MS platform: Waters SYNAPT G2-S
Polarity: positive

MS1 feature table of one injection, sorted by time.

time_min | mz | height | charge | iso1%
11.95 | 815.552 | 3.5e2 | - | -
11.95 | 981.606 | 3.2e2 | - | -
11.95 | 527.166 | 3.2e2 | - | -
11.95 | 264.240 | 2.6e2 | - | -
11.95 | 513.371 | 2.2e2 | - | -
11.95 | 194.119 | 2.0e2 | - | -
11.95 | 89.060 | 2.0e2 | - | -
11.95 | 889.565 | 1.9e2 | - | -
11.95 | 853.468 | 4.4e2 | - | -
11.95 | 429.044 | 4.3e2 | - | -
11.95 | 364.319 | 3.9e2 | - | -
11.95 | 285.335 | 3.2e2 | - | -
11.95 | 551.294 | 3.0e2 | - | -
11.95 | 282.280 | 2.9e2 | - | -
11.96 | 422.293 | 5.8e2 | - | -
11.96 | 325.213 | 5.8e2 | - | -
11.96 | 547.230 | 5.2e2 | - | -
11.96 | 561.398 | 4.9e2 | 1 | 42
11.96 | 364.314 | 4.1e2 | - | -
11.96 | 399.275 | 4.0e2 | - | -
11.96 | 575.280 | 3.8e2 | - | -
11.96 | 445.220 | 3.5e2 | - | -
11.96 | 553.443 | 3.5e2 | - | -
11.96 | 354.286 | 3.3e2 | - | -
11.96 | 417.337 | 2.5e2 | - | -
11.96 | 1028.332 | 2.2e2 | - | -
11.96 | 932.528 | 2.2e2 | - | -
11.96 | 1069.303 | 1.7e2 | - | -
11.96 | 655.380 | 4.1e2 | - | -
11.96 | 457.321 | 4.0e2 | - | -
11.96 | 766.660 | 3.9e2 | - | -
11.96 | 503.276 | 3.6e2 | - | -
11.96 | 584.472 | 3.4e2 | - | -
11.96 | 805.507 | 3.1e2 | - | -
11.96 | 401.305 | 3.0e2 | - | -
11.96 | 327.234 | 2.9e2 | - | -
11.96 | 652.543 | 2.8e2 | - | -
11.96 | 493.390 | 2.4e2 | - | -
11.96 | 345.277 | 2.3e2 | - | -
11.96 | 400.362 | 2.2e2 | - | -
11.96 | 535.655 | 2.0e2 | - | -
11.96 | 603.397 | 1.7e2 | - | -
11.96 | 301.285 | 5.6e2 | - | -
11.96 | 760.460 | 5.4e2 | 1 | 75
11.96 | 577.306 | 4.7e2 | - | -
11.96 | 583.300 | 4.2e2 | - | -
11.96 | 836.538 | 4.2e2 | - | -
11.96 | 467.204 | 3.1e2 | - | -
11.96 | 443.241 | 2.3e2 | - | -
11.96 | 124.965 | 2.1e2 | - | -
11.97 | 569.300 | 3.5e2 | - | -
11.97 | 195.124 | 2.8e2 | - | -
11.97 | 933.546 | 2.7e2 | - | -
11.97 | 835.535 | 2.7e2 | - | -
11.97 | 366.139 | 2.6e2 | - | -
11.99 | 644.492 | 6.1e2 | - | -
11.99 | 496.423 | 3.8e2 | - | -
11.99 | 517.195 | 3.1e2 | - | -
11.99 | 688.150 | 3.0e2 | - | -
11.99 | 407.275 | 2.4e2 | - | -
11.99 | 457.302 | 2.4e2 | - | -
11.99 | 187.143 | 2.0e2 | - | -
11.99 | 889.579 | 1.8e2 | - | -
12.04 | 601.473 | 3.9e2 | - | -
12.04 | 902.528 | 2.8e2 | - | -
12.04 | 481.277 | 1.5e2 | - | -
12.05 | 666.296 | 2.5e2 | - | -
12.05 | 427.293 | 2.0e2 | - | -
12.06 | 665.301 | 4.6e2 | - | -
12.06 | 937.576 | 4.1e2 | - | -
12.06 | 521.345 | 3.2e2 | - | -
12.06 | 123.118 | 2.7e2 | - | -
12.06 | 345.243 | 2.4e2 | - | -
12.07 | 545.344 | 2.9e2 | - | -
12.07 | 98.984 | 2.6e2 | - | -
12.07 | 433.332 | 2.3e2 | - | -
12.08 | 515.349 | 5.6e2 | - | -
12.08 | 359.104 | 4.9e2 | - | -
12.08 | 258.280 | 4.1e2 | - | -
12.08 | 1057.363 | 3.6e2 | - | -
12.08 | 568.338 | 2.2e2 | - | -
12.08 | 351.102 | 2.1e2 | - | -
12.08 | 271.155 | 1.8e2 | - | -
12.08 | 681.390 | 1.6e2 | - | -
12.09 | 665.293 | 4.9e2 | - | -
12.09 | 1056.374 | 4.2e2 | - | -
12.09 | 1006.348 | 3.9e2 | - | -
12.09 | 577.308 | 3.4e2 | - | -
12.09 | 383.281 | 2.4e2 | - | -
12.09 | 931.536 | 2.3e2 | - | -
12.11 | 473.324 | 4.9e2 | - | -
12.11 | 527.389 | 3.5e2 | - | -
12.11 | 575.286 | 3.0e2 | - | -
12.11 | 150.113 | 2.5e2 | - | -
12.11 | 513.377 | 2.4e2 | - | -
12.11 | 417.336 | 2.3e2 | - | -
12.11 | 495.249 | 2.2e2 | - | -
12.11 | 524.294 | 1.9e2 | - | -
12.11 | 540.282 | 1.8e2 | - | -
12.12 | 487.234 | 4.8e2 | - | -
